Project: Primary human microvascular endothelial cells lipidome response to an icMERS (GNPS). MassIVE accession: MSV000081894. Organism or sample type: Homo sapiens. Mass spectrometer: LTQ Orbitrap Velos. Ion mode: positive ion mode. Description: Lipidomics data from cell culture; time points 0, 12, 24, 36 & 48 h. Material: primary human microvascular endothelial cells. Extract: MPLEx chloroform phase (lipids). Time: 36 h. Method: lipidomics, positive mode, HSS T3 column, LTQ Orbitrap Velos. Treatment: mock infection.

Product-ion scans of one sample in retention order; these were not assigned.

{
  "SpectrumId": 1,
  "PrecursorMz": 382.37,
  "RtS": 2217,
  "peakList": [
  {"mz": 270.315, "intensity": 65},
  {"mz": 284.330, "intensity": 290},
  {"mz": 298.346, "intensity": 47},
  {"mz": 323.391, "intensity": 307},
  {"mz": 354.407, "intensity": 1000},
  {"mz": 364.370, "intensity": 915},
  {"mz": 365.372, "intensity": 87}
]
}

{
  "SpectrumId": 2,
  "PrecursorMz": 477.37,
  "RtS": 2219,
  "peakList": [
  {"mz": 109.043, "intensity": 64},
  {"mz": 123.157, "intensity": 53},
  {"mz": 151.146, "intensity": 139},
  {"mz": 193.234, "intensity": 58},
  {"mz": 300.265, "intensity": 107},
  {"mz": 335.335, "intensity": 44},
  {"mz": 419.410, "intensity": 52},
  {"mz": 420.409, "intensity": 81},
  {"mz": 421.290, "intensity": 220},
  {"mz": 431.409, "intensity": 57},
  {"mz": 441.460, "intensity": 88},
  {"mz": 458.707, "intensity": 95},
  {"mz": 459.454, "intensity": 1000},
  {"mz": 460.386, "intensity": 77}
]
}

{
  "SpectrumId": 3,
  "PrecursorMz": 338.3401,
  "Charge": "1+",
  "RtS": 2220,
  "peakList": [
  {"mz": 212.122, "intensity": 44},
  {"mz": 226.199, "intensity": 41},
  {"mz": 240.235, "intensity": 42},
  {"mz": 254.257, "intensity": 45},
  {"mz": 303.318, "intensity": 451},
  {"mz": 321.321, "intensity": 1000}
]
}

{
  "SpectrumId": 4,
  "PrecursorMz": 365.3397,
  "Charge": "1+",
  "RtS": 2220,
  "peakList": [
  {"mz": 95.085, "intensity": 534},
  {"mz": 97.101, "intensity": 327},
  {"mz": 109.101, "intensity": 842},
  {"mz": 113.059, "intensity": 1000},
  {"mz": 123.080, "intensity": 338},
  {"mz": 123.116, "intensity": 829},
  {"mz": 127.075, "intensity": 301},
  {"mz": 137.096, "intensity": 398},
  {"mz": 137.132, "intensity": 813},
  {"mz": 151.148, "intensity": 716},
  {"mz": 155.106, "intensity": 408},
  {"mz": 165.163, "intensity": 298},
  {"mz": 347.330, "intensity": 350},
  {"mz": 365.340, "intensity": 615}
]
}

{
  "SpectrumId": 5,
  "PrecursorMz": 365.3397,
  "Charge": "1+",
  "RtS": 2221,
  "peakList": [
  {"mz": 151.115, "intensity": 108},
  {"mz": 197.157, "intensity": 144},
  {"mz": 211.132, "intensity": 136},
  {"mz": 225.157, "intensity": 219},
  {"mz": 239.196, "intensity": 231},
  {"mz": 253.295, "intensity": 185},
  {"mz": 267.233, "intensity": 203},
  {"mz": 281.204, "intensity": 293},
  {"mz": 291.317, "intensity": 119},
  {"mz": 295.257, "intensity": 197},
  {"mz": 309.288, "intensity": 150},
  {"mz": 319.335, "intensity": 349},
  {"mz": 329.361, "intensity": 114},
  {"mz": 347.342, "intensity": 1000}
]
}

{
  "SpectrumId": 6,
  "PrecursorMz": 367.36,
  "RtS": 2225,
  "peakList": [
  {"mz": 109.106, "intensity": 84},
  {"mz": 111.097, "intensity": 99},
  {"mz": 123.101, "intensity": 116},
  {"mz": 125.166, "intensity": 84},
  {"mz": 137.084, "intensity": 81},
  {"mz": 149.143, "intensity": 109},
  {"mz": 163.176, "intensity": 67},
  {"mz": 177.194, "intensity": 65},
  {"mz": 205.197, "intensity": 74},
  {"mz": 311.270, "intensity": 120},
  {"mz": 321.394, "intensity": 53},
  {"mz": 331.369, "intensity": 282},
  {"mz": 349.345, "intensity": 1000},
  {"mz": 350.392, "intensity": 71}
]
}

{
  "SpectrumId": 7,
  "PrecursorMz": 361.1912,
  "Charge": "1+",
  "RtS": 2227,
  "peakList": [
  {"mz": 249.067, "intensity": 207},
  {"mz": 305.129, "intensity": 807},
  {"mz": 361.192, "intensity": 1000}
]
}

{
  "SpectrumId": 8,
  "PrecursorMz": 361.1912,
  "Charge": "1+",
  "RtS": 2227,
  "peakList": [
  {"mz": 305.159, "intensity": 1000}
]
}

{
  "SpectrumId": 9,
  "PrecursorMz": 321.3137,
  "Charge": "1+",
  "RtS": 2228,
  "peakList": [
  {"mz": 95.085, "intensity": 82},
  {"mz": 97.101, "intensity": 103},
  {"mz": 109.101, "intensity": 81},
  {"mz": 111.116, "intensity": 68},
  {"mz": 121.101, "intensity": 34},
  {"mz": 123.116, "intensity": 57},
  {"mz": 125.132, "intensity": 27},
  {"mz": 135.116, "intensity": 51},
  {"mz": 137.132, "intensity": 31},
  {"mz": 149.132, "intensity": 46},
  {"mz": 163.148, "intensity": 27},
  {"mz": 265.062, "intensity": 21},
  {"mz": 303.304, "intensity": 188},
  {"mz": 321.314, "intensity": 1000}
]
}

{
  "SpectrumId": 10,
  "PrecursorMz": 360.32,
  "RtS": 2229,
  "peakList": [
  {"mz": 249.067, "intensity": 55},
  {"mz": 305.129, "intensity": 425},
  {"mz": 360.323, "intensity": 1000}
]
}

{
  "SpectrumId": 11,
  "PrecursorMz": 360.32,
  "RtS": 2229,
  "peakList": [
  {"mz": 305.134, "intensity": 1000}
]
}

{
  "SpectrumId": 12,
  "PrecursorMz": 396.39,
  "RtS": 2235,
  "peakList": [
  {"mz": 137.106, "intensity": 48},
  {"mz": 149.073, "intensity": 43},
  {"mz": 270.320, "intensity": 55},
  {"mz": 284.355, "intensity": 100},
  {"mz": 323.358, "intensity": 163},
  {"mz": 336.374, "intensity": 160},
  {"mz": 337.369, "intensity": 73},
  {"mz": 341.313, "intensity": 43},
  {"mz": 351.428, "intensity": 49},
  {"mz": 354.315, "intensity": 235},
  {"mz": 360.349, "intensity": 167},
  {"mz": 368.364, "intensity": 267},
  {"mz": 378.365, "intensity": 1000},
  {"mz": 379.279, "intensity": 192}
]
}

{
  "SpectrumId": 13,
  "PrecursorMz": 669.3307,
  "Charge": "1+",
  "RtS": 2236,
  "peakList": [
  {"mz": 295.335, "intensity": 514},
  {"mz": 325.348, "intensity": 48},
  {"mz": 339.944, "intensity": 76},
  {"mz": 356.401, "intensity": 86},
  {"mz": 576.055, "intensity": 50},
  {"mz": 606.607, "intensity": 77},
  {"mz": 609.373, "intensity": 138},
  {"mz": 610.521, "intensity": 772},
  {"mz": 611.615, "intensity": 73},
  {"mz": 613.354, "intensity": 124},
  {"mz": 623.631, "intensity": 54},
  {"mz": 634.275, "intensity": 65},
  {"mz": 651.291, "intensity": 324},
  {"mz": 652.344, "intensity": 1000}
]
}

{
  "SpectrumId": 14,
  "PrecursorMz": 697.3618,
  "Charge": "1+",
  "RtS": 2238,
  "peakList": [
  {"mz": 323.391, "intensity": 524},
  {"mz": 340.037, "intensity": 225},
  {"mz": 356.336, "intensity": 85},
  {"mz": 573.529, "intensity": 92},
  {"mz": 595.768, "intensity": 88},
  {"mz": 603.344, "intensity": 71},
  {"mz": 621.754, "intensity": 90},
  {"mz": 634.390, "intensity": 89},
  {"mz": 637.627, "intensity": 150},
  {"mz": 638.573, "intensity": 131},
  {"mz": 639.595, "intensity": 171},
  {"mz": 678.702, "intensity": 114},
  {"mz": 679.707, "intensity": 571},
  {"mz": 680.477, "intensity": 1000}
]
}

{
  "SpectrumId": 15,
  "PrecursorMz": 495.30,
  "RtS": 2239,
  "peakList": [
  {"mz": 155.168, "intensity": 115},
  {"mz": 339.325, "intensity": 45},
  {"mz": 383.348, "intensity": 47},
  {"mz": 435.431, "intensity": 156},
  {"mz": 437.438, "intensity": 63},
  {"mz": 439.213, "intensity": 521},
  {"mz": 440.234, "intensity": 41},
  {"mz": 448.381, "intensity": 613},
  {"mz": 449.377, "intensity": 109},
  {"mz": 450.318, "intensity": 44},
  {"mz": 467.495, "intensity": 49},
  {"mz": 477.354, "intensity": 1000},
  {"mz": 478.435, "intensity": 423}
]
}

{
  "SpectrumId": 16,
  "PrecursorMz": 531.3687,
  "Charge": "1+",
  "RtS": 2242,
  "peakList": [
  {"mz": 265.194, "intensity": 55},
  {"mz": 367.200, "intensity": 57},
  {"mz": 405.721, "intensity": 75},
  {"mz": 441.526, "intensity": 66},
  {"mz": 457.477, "intensity": 96},
  {"mz": 459.217, "intensity": 69},
  {"mz": 473.522, "intensity": 130},
  {"mz": 475.392, "intensity": 763},
  {"mz": 485.693, "intensity": 115},
  {"mz": 486.457, "intensity": 600},
  {"mz": 499.470, "intensity": 42},
  {"mz": 513.481, "intensity": 1000},
  {"mz": 514.355, "intensity": 95}
]
}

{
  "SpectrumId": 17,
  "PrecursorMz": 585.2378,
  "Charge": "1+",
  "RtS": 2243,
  "peakList": [
  {"mz": 211.181, "intensity": 218},
  {"mz": 339.996, "intensity": 112},
  {"mz": 475.296, "intensity": 48},
  {"mz": 529.373, "intensity": 52},
  {"mz": 567.319, "intensity": 210},
  {"mz": 568.234, "intensity": 1000}
]
}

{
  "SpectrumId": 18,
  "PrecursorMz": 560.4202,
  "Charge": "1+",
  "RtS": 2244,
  "peakList": [
  {"mz": 473.338, "intensity": 1000},
  {"mz": 474.187, "intensity": 59},
  {"mz": 476.560, "intensity": 160},
  {"mz": 502.568, "intensity": 131},
  {"mz": 504.404, "intensity": 203},
  {"mz": 515.486, "intensity": 503},
  {"mz": 516.662, "intensity": 61},
  {"mz": 518.711, "intensity": 86},
  {"mz": 524.269, "intensity": 136},
  {"mz": 525.490, "intensity": 59},
  {"mz": 541.642, "intensity": 245},
  {"mz": 542.582, "intensity": 710},
  {"mz": 543.550, "intensity": 257},
  {"mz": 552.125, "intensity": 64}
]
}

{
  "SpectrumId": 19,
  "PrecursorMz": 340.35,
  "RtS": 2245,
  "peakList": [
  {"mz": 303.354, "intensity": 40},
  {"mz": 304.366, "intensity": 77},
  {"mz": 305.318, "intensity": 443},
  {"mz": 322.332, "intensity": 132},
  {"mz": 323.358, "intensity": 1000}
]
}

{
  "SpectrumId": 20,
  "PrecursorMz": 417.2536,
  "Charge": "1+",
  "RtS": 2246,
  "peakList": [
  {"mz": 305.129, "intensity": 252},
  {"mz": 361.192, "intensity": 1000},
  {"mz": 417.254, "intensity": 107}
]
}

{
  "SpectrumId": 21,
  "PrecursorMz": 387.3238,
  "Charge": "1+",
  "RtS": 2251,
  "peakList": [
  {"mz": 173.169, "intensity": 70},
  {"mz": 201.155, "intensity": 1000},
  {"mz": 219.146, "intensity": 111},
  {"mz": 331.272, "intensity": 53},
  {"mz": 369.367, "intensity": 190},
  {"mz": 370.361, "intensity": 304}
]
}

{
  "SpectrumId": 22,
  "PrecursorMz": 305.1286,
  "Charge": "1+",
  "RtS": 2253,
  "peakList": [
  {"mz": 249.104, "intensity": 1000},
  {"mz": 287.232, "intensity": 51}
]
}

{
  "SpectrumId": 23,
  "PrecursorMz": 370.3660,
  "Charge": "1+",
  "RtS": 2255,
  "peakList": [
  {"mz": 310.363, "intensity": 41},
  {"mz": 314.267, "intensity": 141},
  {"mz": 325.321, "intensity": 51},
  {"mz": 335.278, "intensity": 67},
  {"mz": 342.415, "intensity": 60},
  {"mz": 352.387, "intensity": 1000},
  {"mz": 353.403, "intensity": 115}
]
}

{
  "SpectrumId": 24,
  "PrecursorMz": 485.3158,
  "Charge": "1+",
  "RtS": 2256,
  "peakList": [
  {"mz": 373.191, "intensity": 147},
  {"mz": 429.254, "intensity": 1000},
  {"mz": 485.316, "intensity": 147}
]
}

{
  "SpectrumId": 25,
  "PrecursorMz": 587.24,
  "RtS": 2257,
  "peakList": [
  {"mz": 211.249, "intensity": 72},
  {"mz": 213.201, "intensity": 51},
  {"mz": 341.933, "intensity": 62},
  {"mz": 529.422, "intensity": 46},
  {"mz": 531.386, "intensity": 58},
  {"mz": 570.011, "intensity": 1000}
]
}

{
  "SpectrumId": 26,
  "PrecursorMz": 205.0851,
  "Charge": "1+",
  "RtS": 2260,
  "peakList": [
  {"mz": 118.059, "intensity": 342},
  {"mz": 121.101, "intensity": 836},
  {"mz": 124.996, "intensity": 430},
  {"mz": 135.117, "intensity": 775},
  {"mz": 149.132, "intensity": 1000},
  {"mz": 168.043, "intensity": 422},
  {"mz": 177.091, "intensity": 643},
  {"mz": 187.113, "intensity": 652},
  {"mz": 195.852, "intensity": 386}
]
}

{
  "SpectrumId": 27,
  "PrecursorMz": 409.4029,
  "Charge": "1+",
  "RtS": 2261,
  "peakList": [
  {"mz": 95.085, "intensity": 525},
  {"mz": 97.101, "intensity": 601},
  {"mz": 99.080, "intensity": 127},
  {"mz": 109.101, "intensity": 1000},
  {"mz": 111.116, "intensity": 597},
  {"mz": 123.117, "intensity": 998},
  {"mz": 125.132, "intensity": 307},
  {"mz": 127.111, "intensity": 129},
  {"mz": 137.132, "intensity": 473},
  {"mz": 149.132, "intensity": 174},
  {"mz": 151.148, "intensity": 567},
  {"mz": 165.163, "intensity": 297},
  {"mz": 191.179, "intensity": 191},
  {"mz": 391.394, "intensity": 168}
]
}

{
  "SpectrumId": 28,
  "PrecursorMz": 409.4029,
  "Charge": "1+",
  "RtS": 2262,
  "peakList": [
  {"mz": 109.072, "intensity": 100},
  {"mz": 123.114, "intensity": 144},
  {"mz": 125.129, "intensity": 77},
  {"mz": 137.083, "intensity": 65},
  {"mz": 139.140, "intensity": 49},
  {"mz": 151.132, "intensity": 172},
  {"mz": 179.158, "intensity": 69},
  {"mz": 193.203, "intensity": 87},
  {"mz": 207.168, "intensity": 60},
  {"mz": 233.269, "intensity": 47},
  {"mz": 365.450, "intensity": 44},
  {"mz": 373.416, "intensity": 207},
  {"mz": 391.440, "intensity": 1000},
  {"mz": 392.455, "intensity": 57}
]
}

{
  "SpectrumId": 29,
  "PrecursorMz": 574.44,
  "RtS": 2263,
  "peakList": [
  {"mz": 227.195, "intensity": 691},
  {"mz": 228.208, "intensity": 281},
  {"mz": 255.234, "intensity": 876},
  {"mz": 256.270, "intensity": 326},
  {"mz": 427.322, "intensity": 108},
  {"mz": 460.045, "intensity": 119},
  {"mz": 473.470, "intensity": 189},
  {"mz": 518.755, "intensity": 281},
  {"mz": 529.540, "intensity": 175},
  {"mz": 539.474, "intensity": 134},
  {"mz": 555.534, "intensity": 126},
  {"mz": 556.531, "intensity": 1000},
  {"mz": 557.564, "intensity": 307},
  {"mz": 565.466, "intensity": 394}
]
}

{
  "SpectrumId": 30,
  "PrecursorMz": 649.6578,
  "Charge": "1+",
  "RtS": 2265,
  "peakList": [
  {"mz": 312.335, "intensity": 1000},
  {"mz": 338.355, "intensity": 284}
]
}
